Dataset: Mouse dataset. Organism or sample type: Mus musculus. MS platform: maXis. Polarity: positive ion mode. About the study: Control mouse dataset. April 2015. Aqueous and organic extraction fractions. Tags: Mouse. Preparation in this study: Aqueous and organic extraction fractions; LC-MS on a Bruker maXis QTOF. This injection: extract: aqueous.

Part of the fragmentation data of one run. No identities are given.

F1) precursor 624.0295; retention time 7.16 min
Strong (> 50 %)	622.029
Weak (≤ 15 %)	393.970, 413.977, 415.970, 455.985, 475.994, 477.988, 540.006, 558.015, 624.035

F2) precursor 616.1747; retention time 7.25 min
Strong (> 50 %)	616.175
Medium (15–50 %)	557.158, 558.167, 614.168
Weak (≤ 15 %)	143.091, 238.993, 349.118, 434.002, 466.226, 491.982, 498.152, 542.971, 559.169, 572.966

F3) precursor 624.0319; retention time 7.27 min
Strong (> 50 %)	622.028
Weak (≤ 15 %)	393.972, 455.988, 475.993, 477.988, 540.006, 558.015, 624.029

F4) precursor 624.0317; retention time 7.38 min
Strong (> 50 %)	622.028
Medium (15–50 %)	540.005
Weak (≤ 15 %)	331.954, 393.970, 413.977, 415.974, 455.986, 475.993, 477.987, 541.007, 558.014, 624.034

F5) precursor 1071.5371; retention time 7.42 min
Strong (> 50 %)	423.360, 424.370
Medium (15–50 %)	120.082, 127.037, 136.072, 138.051, 183.150, 258.092, 367.193, 567.391, 567.423, 678.840, 754.873, 965.914

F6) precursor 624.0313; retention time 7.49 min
Strong (> 50 %)	622.029
Weak (≤ 15 %)	331.952, 393.970, 415.971, 455.987, 475.991, 477.988, 540.005, 558.014, 624.033

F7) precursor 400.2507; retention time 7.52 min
Strong (> 50 %)	115.962
Medium (15–50 %)	117.956, 119.955, 131.976, 270.916, 291.938, 309.938, 333.951, 336.951, 347.998, 354.243, 373.974, 382.231, 397.962

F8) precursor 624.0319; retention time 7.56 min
Strong (> 50 %)	622.028
Medium (15–50 %)	540.005
Weak (≤ 15 %)	393.971, 413.978, 415.970, 455.987, 475.992, 477.986, 541.008, 558.013, 624.029

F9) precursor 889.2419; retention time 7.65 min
Strong (> 50 %)	110.072, 129.101
Medium (15–50 %)	120.082, 136.075, 137.076, 159.093, 201.121, 215.144, 228.130, 363.208, 395.199, 569.318, 675.359, 758.382

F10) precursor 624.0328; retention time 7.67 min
Strong (> 50 %)	622.029
Weak (≤ 15 %)	393.971, 413.979, 415.971, 455.985, 475.994, 477.988, 540.005, 558.018, 624.028

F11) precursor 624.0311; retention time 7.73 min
Strong (> 50 %)	622.029
Weak (≤ 15 %)	393.970, 413.977, 415.971, 455.987, 475.993, 477.989, 540.005, 541.007, 558.014, 624.034

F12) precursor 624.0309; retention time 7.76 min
Strong (> 50 %)	622.029
Weak (≤ 15 %)	393.971, 455.985, 475.993, 477.989, 540.006, 558.016, 624.033

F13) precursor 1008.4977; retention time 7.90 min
Strong (> 50 %)	204.085
Medium (15–50 %)	120.079, 129.100, 136.074, 138.055, 168.067, 186.074, 197.130, 199.177, 290.085, 308.093, 366.136, 723.406, 776.366

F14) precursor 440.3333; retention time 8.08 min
Strong (> 50 %)	440.334
Medium (15–50 %)	144.104, 145.050
Weak (≤ 15 %)	95.089, 97.102, 163.141, 173.038, 217.192, 281.963, 299.888, 324.387, 345.055, 367.215, 438.195

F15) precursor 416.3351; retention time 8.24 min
Strong (> 50 %)	416.332
Medium (15–50 %)	145.049
Weak (≤ 15 %)	103.036, 133.066, 136.931, 144.097, 204.178, 219.208, 234.933, 235.964, 255.229, 258.114, 339.248, 342.097

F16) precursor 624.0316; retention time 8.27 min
Strong (> 50 %)	622.029
Weak (≤ 15 %)	393.969, 455.985, 475.992, 477.987, 540.005, 558.016, 624.033

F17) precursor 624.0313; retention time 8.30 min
Strong (> 50 %)	622.028
Weak (≤ 15 %)	393.968, 413.975, 415.969, 455.985, 475.993, 477.990, 540.004, 558.018, 624.034

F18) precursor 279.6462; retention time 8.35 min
Strong (> 50 %)	124.999, 184.073
Medium (15–50 %)	112.992, 118.919, 126.003, 136.930, 162.945, 166.062, 180.956, 181.025, 240.030, 240.099
Weak (≤ 15 %)	110.973, 154.940

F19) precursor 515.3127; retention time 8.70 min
Strong (> 50 %)	459.248
Medium (15–50 %)	104.107, 146.982, 313.272
Weak (≤ 15 %)	162.947, 180.956, 184.072, 314.277, 415.221, 460.251, 478.327, 479.330, 485.774, 515.313

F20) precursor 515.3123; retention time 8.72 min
Strong (> 50 %)	459.247
Medium (15–50 %)	104.107, 313.273, 478.329
Weak (≤ 15 %)	146.981, 162.946, 180.958, 184.073, 314.276, 449.196, 460.251, 478.258, 486.279, 515.307

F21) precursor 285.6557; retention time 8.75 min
Strong (> 50 %)	118.923, 136.931, 162.945, 184.072
Medium (15–50 %)	104.106, 112.992, 124.999, 135.922, 154.942, 172.948, 180.959, 192.955, 198.970, 210.968

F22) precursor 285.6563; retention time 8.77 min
Strong (> 50 %)	136.931, 180.954, 184.072
Medium (15–50 %)	104.108, 112.991, 118.921, 124.998, 154.940, 162.945, 185.072, 192.958, 210.967, 240.025, 240.099

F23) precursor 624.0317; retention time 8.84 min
Strong (> 50 %)	622.028
Weak (≤ 15 %)	393.970, 415.974, 455.985, 475.993, 477.988, 540.004, 558.016, 624.032

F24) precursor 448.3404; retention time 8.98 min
Strong (> 50 %)	448.341
Medium (15–50 %)	95.087, 109.100, 117.066, 119.084, 147.116, 203.173, 211.065, 291.160, 293.058, 315.696, 335.185, 342.748, 392.175

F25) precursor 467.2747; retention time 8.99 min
Strong (> 50 %)	327.288
Medium (15–50 %)	296.292, 297.292, 313.270, 328.293
Weak (≤ 15 %)	121.103, 136.933, 137.136, 177.005, 225.044, 248.021, 290.159, 291.031, 387.460

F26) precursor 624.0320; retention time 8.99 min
Strong (> 50 %)	622.029
Weak (≤ 15 %)	393.970, 413.975, 415.970, 455.987, 475.993, 477.988, 540.006, 541.010, 558.015, 624.029

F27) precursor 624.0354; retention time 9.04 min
Strong (> 50 %)	622.029
Weak (≤ 15 %)	393.967, 455.988, 475.994, 477.990, 540.005, 541.006, 558.015, 624.032

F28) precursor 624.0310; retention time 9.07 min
Strong (> 50 %)	622.029
Weak (≤ 15 %)	331.952, 393.970, 413.976, 415.969, 455.988, 475.992, 477.989, 540.006, 558.018, 624.034

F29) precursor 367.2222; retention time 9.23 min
Strong (> 50 %)	105.070, 107.081, 119.084, 131.084, 133.100, 134.093, 136.117, 145.100, 146.094, 160.112, 275.148, 288.192, 291.211, 367.219

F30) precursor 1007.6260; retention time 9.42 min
Strong (> 50 %)	341.305, 482.322, 524.368
Medium (15–50 %)	184.072, 342.305, 464.312, 483.324, 525.371
Weak (≤ 15 %)	104.107, 421.267, 506.359, 508.300, 526.312, 526.377

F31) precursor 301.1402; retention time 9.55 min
Strong (> 50 %)	136.931, 154.941
Medium (15–50 %)	112.991, 118.920, 172.952, 184.074, 192.956, 210.966, 228.978
Weak (≤ 15 %)	104.108, 125.000, 174.946, 246.979, 290.681

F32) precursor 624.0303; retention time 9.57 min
Strong (> 50 %)	622.028
Weak (≤ 15 %)	331.952, 393.968, 413.975, 415.972, 455.985, 475.991, 477.987, 540.004, 558.016, 624.030

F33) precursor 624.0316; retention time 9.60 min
Strong (> 50 %)	622.029
Weak (≤ 15 %)	393.970, 455.987, 475.993, 477.990, 540.006, 558.015, 624.033

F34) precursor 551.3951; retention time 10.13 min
Strong (> 50 %)	131.001, 243.143, 337.204, 374.258, 374.758
Medium (15–50 %)	112.028, 149.013, 197.118, 206.122, 223.047, 263.237, 319.195, 393.229
Weak (≤ 15 %)	320.194

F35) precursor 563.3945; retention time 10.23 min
Strong (> 50 %)	209.118, 386.254
Medium (15–50 %)	109.103, 131.001, 197.114, 206.121, 263.232, 319.193, 337.205, 343.192, 344.195, 361.194, 374.259, 386.758

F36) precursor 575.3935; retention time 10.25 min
Strong (> 50 %)	209.119
Medium (15–50 %)	131.004, 161.124, 337.204, 343.191, 386.259, 386.757, 387.248, 398.258, 398.757
Weak (≤ 15 %)	172.099, 407.737, 442.263, 449.213

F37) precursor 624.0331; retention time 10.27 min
Strong (> 50 %)	622.028
Weak (≤ 15 %)	331.953, 393.970, 455.987, 475.995, 477.989, 540.005, 541.010, 558.015, 624.032

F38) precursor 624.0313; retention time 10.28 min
Strong (> 50 %)	622.029
Weak (≤ 15 %)	393.969, 413.978, 455.988, 475.994, 477.988, 540.005, 558.015, 624.032

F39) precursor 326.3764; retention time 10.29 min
Strong (> 50 %)	326.374
Medium (15–50 %)	136.929, 186.219
Weak (≤ 15 %)	72.003, 140.890, 142.047, 144.954, 147.080, 164.981, 184.207, 210.966, 234.099, 268.190, 319.189

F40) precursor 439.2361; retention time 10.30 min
Strong (> 50 %)	319.192, 337.205
Medium (15–50 %)	338.203, 344.198
Weak (≤ 15 %)	131.003, 132.934, 135.109, 161.000, 189.168, 202.815, 258.085, 320.196, 335.189, 355.218

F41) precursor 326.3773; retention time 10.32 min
Strong (> 50 %)	326.375
Medium (15–50 %)	184.208, 186.220
Weak (≤ 15 %)	119.083, 123.051, 136.930, 152.023, 154.945, 187.006, 237.081, 248.087, 260.974, 281.028, 288.899

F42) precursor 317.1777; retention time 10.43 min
Strong (> 50 %)	317.177
Medium (15–50 %)	105.068, 109.101, 110.975, 129.070, 155.086, 171.028, 208.069, 227.100, 261.117
Weak (≤ 15 %)	131.081, 147.089, 229.150, 245.104

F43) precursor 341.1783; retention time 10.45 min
Strong (> 50 %)	341.179
Medium (15–50 %)	95.084, 133.104, 153.023, 171.119, 181.050, 245.094, 317.176
Weak (≤ 15 %)	105.070, 117.070, 132.975, 145.102, 205.055, 279.134

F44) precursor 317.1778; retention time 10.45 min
Strong (> 50 %)	317.177
Weak (≤ 15 %)	131.013, 131.082, 141.074, 146.990, 172.039, 191.075, 202.130, 203.065, 215.189, 239.135, 258.149, 268.933, 315.161

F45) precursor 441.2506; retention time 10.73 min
Strong (> 50 %)	321.208, 339.220
Medium (15–50 %)	322.209, 340.227, 357.224, 395.246
Weak (≤ 15 %)	180.184, 187.071, 192.953, 214.122, 237.228, 280.125, 319.190, 337.200

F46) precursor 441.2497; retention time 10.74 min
Strong (> 50 %)	321.208, 339.219
Medium (15–50 %)	177.008, 340.221, 343.198, 357.229
Weak (≤ 15 %)	72.952, 205.095, 229.129, 230.928, 265.258, 303.091, 310.968, 396.265

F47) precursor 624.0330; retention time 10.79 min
Strong (> 50 %)	622.029
Weak (≤ 15 %)	393.972, 413.976, 455.989, 475.994, 477.990, 540.004, 541.005, 558.018, 624.035

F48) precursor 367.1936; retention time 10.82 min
Strong (> 50 %)	367.194
Weak (≤ 15 %)	97.968, 105.001, 135.052, 139.002, 147.115, 152.011, 169.019, 191.037, 209.087, 210.056, 231.066, 237.074, 255.095

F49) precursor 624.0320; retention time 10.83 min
Strong (> 50 %)	622.029
Weak (≤ 15 %)	331.952, 367.194, 393.970, 413.974, 415.971, 455.985, 475.993, 477.988, 540.006, 541.008, 558.015, 624.031

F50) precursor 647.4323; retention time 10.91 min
Strong (> 50 %)	367.194
Medium (15–50 %)	343.193, 368.196
Weak (≤ 15 %)	305.248, 327.215, 344.197, 351.217, 361.206, 362.205, 369.197, 385.205

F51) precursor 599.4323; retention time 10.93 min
Strong (> 50 %)	319.194, 337.203
Medium (15–50 %)	338.206
Weak (≤ 15 %)	303.218, 320.196, 321.223, 339.210, 355.215, 356.218

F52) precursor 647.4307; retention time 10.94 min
Strong (> 50 %)	367.193
Medium (15–50 %)	343.194, 368.196
Weak (≤ 15 %)	327.214, 328.215, 344.196, 361.202, 362.205, 369.197, 385.203, 629.451

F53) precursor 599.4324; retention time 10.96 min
Strong (> 50 %)	319.194, 337.204
Medium (15–50 %)	338.207
Weak (≤ 15 %)	303.215, 320.197, 321.195, 321.226, 339.205, 355.215

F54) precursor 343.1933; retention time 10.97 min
Strong (> 50 %)	319.194, 337.205
Medium (15–50 %)	320.200, 338.203, 343.192
Weak (≤ 15 %)	109.100, 133.100, 178.111, 199.057, 211.059, 321.225, 323.176, 339.209, 341.207

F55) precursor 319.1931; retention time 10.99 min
Strong (> 50 %)	319.194
Medium (15–50 %)	105.072, 110.979, 239.089
Weak (≤ 15 %)	93.072, 117.066, 128.988, 147.113, 153.020, 160.044, 185.045, 193.159, 221.224, 279.216

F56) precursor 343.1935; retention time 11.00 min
Strong (> 50 %)	319.193, 337.203
Medium (15–50 %)	320.190, 338.207, 343.195
Weak (≤ 15 %)	137.133, 147.110, 149.129, 175.148, 255.116, 321.194, 321.225, 335.186, 339.216

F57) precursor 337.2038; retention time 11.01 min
Strong (> 50 %)	156.980, 170.995, 319.191, 337.200
Medium (15–50 %)	130.999, 139.006, 151.004, 155.000, 157.014, 174.988, 185.011, 189.003, 191.000, 199.025

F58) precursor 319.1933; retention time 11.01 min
Strong (> 50 %)	319.195
Medium (15–50 %)	169.051
Weak (≤ 15 %)	97.966, 109.104, 117.066, 119.085, 133.098, 150.139, 154.027, 163.149, 181.053, 243.137, 263.238, 280.134

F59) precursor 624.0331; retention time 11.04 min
Strong (> 50 %)	622.029
Weak (≤ 15 %)	343.192, 344.196, 393.968, 415.971, 455.986, 475.993, 477.989, 540.005, 558.017, 624.034

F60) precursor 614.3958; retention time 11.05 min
Strong (> 50 %)	334.158
Medium (15–50 %)	238.069, 263.074, 277.088, 278.089, 333.167, 335.163, 337.203
Weak (≤ 15 %)	223.036, 239.043, 289.090, 344.201, 351.148, 367.185

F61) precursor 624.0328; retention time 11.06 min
Strong (> 50 %)	622.029
Weak (≤ 15 %)	343.193, 393.970, 415.971, 455.987, 475.993, 477.989, 540.005, 558.015, 624.033

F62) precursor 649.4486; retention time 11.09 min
Strong (> 50 %)	369.208
Medium (15–50 %)	367.193, 368.197, 370.210
Weak (≤ 15 %)	152.104, 320.199, 328.231, 337.203, 343.188, 344.194, 351.213, 371.208, 387.218, 388.223

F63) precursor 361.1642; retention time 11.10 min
Strong (> 50 %)	319.193, 337.202
Medium (15–50 %)	176.038, 320.195, 339.212
Weak (≤ 15 %)	119.012, 122.974, 128.980, 166.994, 191.031, 233.074, 313.173, 334.752, 338.212

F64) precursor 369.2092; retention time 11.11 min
Strong (> 50 %)	369.211
Medium (15–50 %)	83.867, 110.979, 131.004, 153.023, 171.028, 193.057, 221.083, 251.096, 261.119, 281.111, 367.198
Weak (≤ 15 %)	243.088, 285.956

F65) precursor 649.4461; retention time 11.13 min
Strong (> 50 %)	369.208
Medium (15–50 %)	367.193, 370.212
Weak (≤ 15 %)	167.130, 319.190, 327.209, 344.194, 351.223, 368.196, 371.212, 385.228, 387.226, 629.448, 647.335

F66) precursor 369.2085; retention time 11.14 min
Strong (> 50 %)	369.210
Medium (15–50 %)	110.975, 250.000, 279.140, 313.151, 341.188, 355.950, 367.194
Weak (≤ 15 %)	115.052, 139.005, 203.076, 229.077, 229.919, 249.081

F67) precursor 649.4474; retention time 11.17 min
Strong (> 50 %)	367.193, 369.208
Medium (15–50 %)	368.196, 370.208
Weak (≤ 15 %)	144.059, 158.999, 289.113, 319.193, 327.219, 343.194, 353.226, 373.205, 387.210, 470.184

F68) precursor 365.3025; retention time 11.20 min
Strong (> 50 %)	319.194, 337.202
Medium (15–50 %)	110.973, 179.142, 320.193, 338.208, 363.285
Weak (≤ 15 %)	81.026, 137.010, 168.063, 177.013, 181.066, 225.000, 261.132

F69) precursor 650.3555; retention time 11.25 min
Strong (> 50 %)	467.788, 650.353
Medium (15–50 %)	126.053, 186.072, 261.029, 282.278, 310.156, 343.196, 345.208, 367.195, 369.207, 468.793, 488.316, 569.340

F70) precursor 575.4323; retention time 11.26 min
Strong (> 50 %)	319.195, 337.204
Medium (15–50 %)	320.195, 338.207
Weak (≤ 15 %)	184.078, 277.194, 285.224, 295.194, 301.207, 313.204, 317.178, 331.223, 355.210, 527.373

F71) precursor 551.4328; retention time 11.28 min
Strong (> 50 %)	295.192, 313.202, 331.215
Medium (15–50 %)	184.070, 276.219, 285.728, 294.227, 296.196, 314.208
Weak (≤ 15 %)	294.825, 299.185, 319.187, 369.354, 411.367

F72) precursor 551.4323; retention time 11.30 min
Strong (> 50 %)	295.194, 313.204, 331.214
Medium (15–50 %)	180.994, 187.014, 257.247, 273.104, 296.198, 303.219, 311.199, 314.203, 367.192, 411.386, 506.348

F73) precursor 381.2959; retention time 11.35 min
Strong (> 50 %)	295.194, 313.204
Medium (15–50 %)	259.132, 275.068, 314.208, 319.190, 321.226, 331.212
Weak (≤ 15 %)	155.100, 169.071, 245.945, 296.195, 315.242, 345.215

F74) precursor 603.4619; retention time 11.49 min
Strong (> 50 %)	321.209, 339.220
Medium (15–50 %)	319.193, 322.216, 337.206, 340.222, 357.231
Weak (≤ 15 %)	320.196, 320.271, 325.208, 338.206, 341.225, 358.230, 603.455

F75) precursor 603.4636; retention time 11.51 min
Strong (> 50 %)	321.209, 339.219
Medium (15–50 %)	340.222, 357.230
Weak (≤ 15 %)	319.195, 322.212, 323.206, 324.222, 325.208, 337.202, 338.207, 341.221, 355.214, 358.234

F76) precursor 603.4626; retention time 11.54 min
Strong (> 50 %)	321.209, 339.220
Medium (15–50 %)	340.223, 357.228
Weak (≤ 15 %)	265.248, 319.191, 322.212, 323.213, 325.211, 337.202, 338.208, 341.218, 355.220, 358.234

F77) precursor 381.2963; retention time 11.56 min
Strong (> 50 %)	170.996, 185.009, 187.005, 189.005
Medium (15–50 %)	98.972, 112.988, 142.996, 167.034, 174.989, 181.048, 191.000, 198.997, 201.020, 321.212

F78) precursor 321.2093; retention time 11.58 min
Strong (> 50 %)	321.207
Medium (15–50 %)	91.052, 95.013, 95.085, 97.103, 109.097, 119.019, 135.118, 160.082, 177.170, 191.036, 199.164, 247.244, 258.140

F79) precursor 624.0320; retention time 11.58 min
Strong (> 50 %)	622.028
Weak (≤ 15 %)	393.971, 455.988, 475.994, 477.987, 540.004, 558.015, 624.032

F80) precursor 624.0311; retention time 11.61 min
Strong (> 50 %)	622.029
Weak (≤ 15 %)	393.969, 475.990, 477.990, 540.005, 558.016, 624.035

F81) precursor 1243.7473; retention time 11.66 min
Strong (> 50 %)	366.139
Medium (15–50 %)	186.075, 204.086, 536.499
Weak (≤ 15 %)	119.081, 126.060, 138.057, 144.069, 187.076, 205.090, 264.265, 367.138, 368.149, 948.797

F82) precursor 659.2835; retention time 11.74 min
Strong (> 50 %)	659.286
Medium (15–50 %)	158.991, 186.120, 353.229
Weak (≤ 15 %)	126.128, 130.058, 236.067, 299.250, 467.044, 506.156, 506.958, 514.257, 532.064, 582.246

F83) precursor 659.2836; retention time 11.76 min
Strong (> 50 %)	659.281
Weak (≤ 15 %)	95.087, 184.081, 271.030, 301.137, 336.169, 337.204, 365.223, 377.216, 393.674, 403.696, 432.958, 495.600, 517.086

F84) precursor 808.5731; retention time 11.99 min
Strong (> 50 %)	184.073
Medium (15–50 %)	146.982, 625.516, 749.504, 751.530, 808.575
Weak (≤ 15 %)	319.200, 367.120, 424.069, 464.832, 560.102, 625.460, 661.341, 709.689

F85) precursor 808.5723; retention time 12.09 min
Strong (> 50 %)	184.072
Medium (15–50 %)	146.982, 572.667, 603.534, 666.594, 808.583
Weak (≤ 15 %)	120.080, 230.031, 415.875, 461.191, 479.666, 498.218, 625.501, 692.893

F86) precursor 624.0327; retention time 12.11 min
Strong (> 50 %)	622.029
Weak (≤ 15 %)	393.970, 413.974, 415.970, 455.987, 475.991, 477.990, 540.007, 558.014, 624.033

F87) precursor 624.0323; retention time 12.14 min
Strong (> 50 %)	622.028
Weak (≤ 15 %)	393.969, 413.973, 455.988, 475.992, 477.989, 540.004, 558.016, 624.033

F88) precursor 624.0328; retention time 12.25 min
Strong (> 50 %)	622.029
Weak (≤ 15 %)	393.971, 413.975, 455.985, 475.991, 477.988, 540.006, 558.014, 624.032

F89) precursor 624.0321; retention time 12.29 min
Strong (> 50 %)	622.028
Weak (≤ 15 %)	331.954, 393.968, 415.970, 455.986, 475.994, 477.989, 540.006, 558.015, 624.029

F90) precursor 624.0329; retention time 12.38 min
Strong (> 50 %)	622.029
Weak (≤ 15 %)	393.969, 413.976, 415.972, 455.988, 475.994, 477.990, 540.005, 541.009, 558.014, 624.032

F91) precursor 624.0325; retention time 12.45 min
Strong (> 50 %)	622.029
Weak (≤ 15 %)	393.969, 413.977, 415.974, 455.988, 475.993, 477.988, 540.006, 558.017, 624.032
